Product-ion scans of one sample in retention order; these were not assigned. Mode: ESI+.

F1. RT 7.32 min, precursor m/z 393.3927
137.058 Th, 6728
137.130 Th, 4708
149.129 Th, 3479
161.092 Th, 2748
163.073 Th, 4708
173.094 Th, 2748
175.074 Th, 10000
189.089 Th, 5410
201.089 Th, 6347
203.108 Th, 4035
215.107 Th, 4826
217.186 Th, 2632
245.225 Th, 3100
257.155 Th, 5410

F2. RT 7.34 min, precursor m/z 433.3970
95.087 Th, 1308
147.085 Th, 1211
165.083 Th, 1235
177.166 Th, 1017
192.071 Th, 1235
197.130 Th, 1235
226.953 Th, 2883
227.952 Th, 1115
239.172 Th, 1115
262.937 Th, 1139
299.098 Th, 1332
331.233 Th, 1017
393.829 Th, 1017
431.255 Th, 10000

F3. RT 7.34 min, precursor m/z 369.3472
144.990 Th, 2660
145.105 Th, 2891
160.107 Th, 3238
161.017 Th, 2891
169.105 Th, 2660
172.068 Th, 2891
185.133 Th, 3181
251.065 Th, 3006
257.062 Th, 2660
269.266 Th, 2833
308.231 Th, 2660
327.225 Th, 2544
367.185 Th, 3296
367.223 Th, 10000

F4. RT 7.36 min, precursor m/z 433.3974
109.096 Th, 1627
165.075 Th, 2180
224.251 Th, 1731
226.952 Th, 2804
285.206 Th, 1627
294.938 Th, 1834
303.207 Th, 1695
365.202 Th, 1627
369.250 Th, 1695
394.281 Th, 1695
407.240 Th, 1695
409.665 Th, 1592
431.253 Th, 10000
431.779 Th, 1558

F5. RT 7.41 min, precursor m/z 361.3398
158.962 Th, 648
223.125 Th, 806
226.949 Th, 639
234.157 Th, 2954
235.131 Th, 1166
263.160 Th, 657
273.176 Th, 676
274.187 Th, 750
275.164 Th, 2278
315.192 Th, 2686
341.204 Th, 2185
342.208 Th, 870
343.223 Th, 1139
359.219 Th, 10000

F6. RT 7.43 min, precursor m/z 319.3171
131.083 Th, 2241
147.120 Th, 2295
159.121 Th, 1612
161.132 Th, 3305
163.107 Th, 2076
179.113 Th, 2786
211.168 Th, 1722
227.174 Th, 1939
229.193 Th, 1749
249.181 Th, 1995
257.187 Th, 4124
275.199 Th, 10000
303.229 Th, 3359
317.207 Th, 4178

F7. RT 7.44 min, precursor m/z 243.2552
115.001 Th, 2489
121.095 Th, 2279
147.053 Th, 2279
162.942 Th, 2320
171.089 Th, 6876
174.070 Th, 2870
186.114 Th, 5906
200.125 Th, 6417
201.109 Th, 2447
201.136 Th, 4305
203.117 Th, 2659
213.136 Th, 10000
228.162 Th, 4979
241.114 Th, 2320

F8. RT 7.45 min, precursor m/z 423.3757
140.144 Th, 1096
186.065 Th, 1116
192.184 Th, 1096
197.093 Th, 1075
199.074 Th, 2069
213.052 Th, 3367
213.087 Th, 2130
215.070 Th, 10000
216.071 Th, 2312
225.092 Th, 1622
229.087 Th, 2170
241.121 Th, 1055
337.129 Th, 1096
421.234 Th, 1298

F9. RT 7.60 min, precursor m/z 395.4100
123.114 Th, 4016
137.060 Th, 3897
165.088 Th, 2716
175.073 Th, 3071
201.089 Th, 3544
203.109 Th, 3623
205.121 Th, 2834
214.091 Th, 3544
217.131 Th, 2521
271.169 Th, 3032
311.200 Th, 2716
323.200 Th, 2716
393.204 Th, 9053
393.274 Th, 10000

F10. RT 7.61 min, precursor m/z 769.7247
301.138 Th, 1181
319.194 Th, 957
342.991 Th, 978
343.223 Th, 10000
344.226 Th, 2832
375.249 Th, 1323
404.209 Th, 978
407.239 Th, 978
448.254 Th, 1202
449.269 Th, 1344
479.294 Th, 1426
535.235 Th, 978
592.800 Th, 1080
666.488 Th, 937

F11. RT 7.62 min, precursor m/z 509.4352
133.098 Th, 5474
177.108 Th, 5474
177.163 Th, 5265
201.047 Th, 5265
222.045 Th, 4632
240.037 Th, 4842
285.136 Th, 5581
300.142 Th, 4842
329.064 Th, 5897
392.208 Th, 4526
417.332 Th, 5372
469.805 Th, 4632
488.221 Th, 4632
507.328 Th, 10000

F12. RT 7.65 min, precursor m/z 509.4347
137.127 Th, 3454
267.041 Th, 3152
275.122 Th, 3333
305.186 Th, 3212
306.164 Th, 3454
317.105 Th, 3212
327.198 Th, 3212
416.849 Th, 3818
434.287 Th, 3394
485.802 Th, 3031
506.306 Th, 3091
507.191 Th, 3031
507.253 Th, 3091
507.325 Th, 10000

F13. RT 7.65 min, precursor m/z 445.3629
152.052 Th, 7413
158.120 Th, 7413
179.014 Th, 7072
203.101 Th, 7934
217.198 Th, 8797
225.074 Th, 8275
232.132 Th, 6728
276.084 Th, 7587
297.151 Th, 8108
399.206 Th, 7246
408.221 Th, 10000
408.310 Th, 7072
426.286 Th, 8971
443.282 Th, 7413

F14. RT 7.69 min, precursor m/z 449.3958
133.102 Th, 5139
221.089 Th, 5511
241.081 Th, 5234
243.137 Th, 9064
252.186 Th, 5139
281.109 Th, 5048
299.125 Th, 7569
299.237 Th, 4857
426.151 Th, 5420
431.260 Th, 8406
432.251 Th, 6075
433.240 Th, 9437
446.233 Th, 8596
447.244 Th, 10000

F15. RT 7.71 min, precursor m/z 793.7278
123.039 Th, 772
226.959 Th, 664
243.944 Th, 935
273.018 Th, 732
364.255 Th, 651
367.224 Th, 10000
368.227 Th, 3184
369.238 Th, 908
371.254 Th, 3416
422.266 Th, 623
445.229 Th, 1233
446.244 Th, 704
449.264 Th, 2426
525.860 Th, 718

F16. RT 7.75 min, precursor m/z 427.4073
137.058 Th, 2783
175.074 Th, 2054
189.088 Th, 1780
201.092 Th, 2297
213.094 Th, 2217
215.104 Th, 2783
229.123 Th, 1570
245.153 Th, 1456
299.202 Th, 3542
300.206 Th, 1748
302.219 Th, 1505
391.262 Th, 2427
409.275 Th, 10000
410.274 Th, 5469

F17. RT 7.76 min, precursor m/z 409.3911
95.087 Th, 4832
137.059 Th, 4887
149.132 Th, 4832
175.074 Th, 8664
190.105 Th, 5166
217.122 Th, 5276
241.122 Th, 9274
245.152 Th, 5833
259.132 Th, 7166
269.155 Th, 6719
299.162 Th, 5331
309.181 Th, 5889
327.199 Th, 4942
393.279 Th, 10000

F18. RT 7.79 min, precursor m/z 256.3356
121.102 Th, 3758
133.087 Th, 3958
152.101 Th, 3824
153.052 Th, 3623
160.101 Th, 5769
181.092 Th, 3689
195.909 Th, 3220
210.079 Th, 3153
225.120 Th, 10000
225.738 Th, 5970
234.129 Th, 7045
235.125 Th, 3220
241.026 Th, 3288
248.108 Th, 4428

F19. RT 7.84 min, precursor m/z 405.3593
109.099 Th, 6719
249.126 Th, 3741
253.121 Th, 4271
263.142 Th, 3542
265.120 Th, 3773
277.160 Th, 10000
293.117 Th, 4933
295.136 Th, 4502
303.171 Th, 3475
323.164 Th, 7911
359.237 Th, 5926
387.233 Th, 8241
388.242 Th, 3510
403.254 Th, 4271

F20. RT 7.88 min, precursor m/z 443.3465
133.893 Th, 1538
161.132 Th, 1512
217.154 Th, 1948
219.061 Th, 1359
249.052 Th, 10000
250.052 Th, 2512
267.071 Th, 1795
323.165 Th, 2231
373.249 Th, 1769
427.220 Th, 1948
441.206 Th, 1641
441.260 Th, 2179
441.331 Th, 1744
441.776 Th, 1564

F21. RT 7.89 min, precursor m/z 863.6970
223.109 Th, 150
249.051 Th, 1379
250.056 Th, 466
251.060 Th, 158
267.059 Th, 244
337.151 Th, 150
345.154 Th, 178
441.298 Th, 239
443.218 Th, 10000
444.221 Th, 3125
445.231 Th, 583
446.233 Th, 283
447.250 Th, 172
861.491 Th, 278

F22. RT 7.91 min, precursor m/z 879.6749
269.956 Th, 222
277.089 Th, 205
361.146 Th, 247
388.906 Th, 222
390.273 Th, 222
443.219 Th, 1315
444.222 Th, 481
459.192 Th, 10000
460.196 Th, 3455
461.196 Th, 1853
462.192 Th, 394
462.518 Th, 214
463.279 Th, 320
544.215 Th, 222

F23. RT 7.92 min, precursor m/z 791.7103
217.155 Th, 606
226.946 Th, 699
249.055 Th, 1250
313.264 Th, 494
368.219 Th, 775
369.248 Th, 513
369.304 Th, 681
371.255 Th, 2285
372.251 Th, 1166
374.276 Th, 513
443.218 Th, 10000
444.220 Th, 3462
445.230 Th, 1100
531.768 Th, 522

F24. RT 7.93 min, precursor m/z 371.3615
101.003 Th, 4530
105.069 Th, 3748
124.996 Th, 4060
189.122 Th, 4451
191.138 Th, 3905
199.109 Th, 4606
267.208 Th, 3828
271.203 Th, 4060
275.212 Th, 4295
279.214 Th, 3983
301.182 Th, 4530
305.893 Th, 4295
325.221 Th, 6170
369.237 Th, 10000

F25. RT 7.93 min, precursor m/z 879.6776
221.107 Th, 585
336.228 Th, 610
343.145 Th, 659
347.167 Th, 744
387.181 Th, 549
421.139 Th, 598
431.252 Th, 878
443.216 Th, 3232
459.195 Th, 10000
460.194 Th, 4268
461.212 Th, 1024
462.239 Th, 975
549.002 Th, 622
591.274 Th, 598

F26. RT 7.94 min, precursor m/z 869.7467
249.053 Th, 1332
269.192 Th, 439
300.140 Th, 454
345.150 Th, 716
365.224 Th, 408
443.219 Th, 10000
444.222 Th, 4626
445.232 Th, 1416
446.232 Th, 839
447.246 Th, 724
449.264 Th, 2440
450.268 Th, 762
459.196 Th, 516
541.322 Th, 454

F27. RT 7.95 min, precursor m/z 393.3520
109.099 Th, 2933
137.059 Th, 4615
151.082 Th, 3365
159.112 Th, 2740
162.065 Th, 2885
163.072 Th, 4327
173.135 Th, 2596
175.074 Th, 10000
203.109 Th, 4569
242.127 Th, 2644
253.133 Th, 2596
279.174 Th, 2596
313.217 Th, 3318
391.250 Th, 3704

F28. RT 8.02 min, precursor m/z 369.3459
107.086 Th, 4167
121.100 Th, 4815
131.088 Th, 5276
176.085 Th, 4630
199.106 Th, 4815
223.118 Th, 4815
236.843 Th, 4537
253.132 Th, 4722
259.176 Th, 4630
268.262 Th, 4258
279.178 Th, 5463
283.969 Th, 4258
367.219 Th, 10000
367.265 Th, 6111

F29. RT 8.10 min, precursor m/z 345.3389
90.977 Th, 5156
119.087 Th, 5875
172.126 Th, 4330
185.036 Th, 5054
185.136 Th, 4844
215.142 Th, 5362
253.224 Th, 4330
303.008 Th, 4433
327.208 Th, 6598
328.196 Th, 4536
343.159 Th, 5259
343.219 Th, 10000
343.255 Th, 5362
343.314 Th, 5054

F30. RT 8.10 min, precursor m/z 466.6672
142.057 Th, 6535
159.118 Th, 6269
175.033 Th, 6801
239.004 Th, 7067
242.281 Th, 6535
249.062 Th, 5998
278.072 Th, 5865
285.009 Th, 9202
293.981 Th, 6269
315.192 Th, 5998
323.160 Th, 10000
324.153 Th, 7201
463.772 Th, 7600
464.279 Th, 9068

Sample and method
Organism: Cyanobacteria
Mass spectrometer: maXis
Preparation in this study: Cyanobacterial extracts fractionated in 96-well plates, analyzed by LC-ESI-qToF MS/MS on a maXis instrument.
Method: LC-ESI-qToF MS/MS, maXis
Dataset: Cyanobacteria
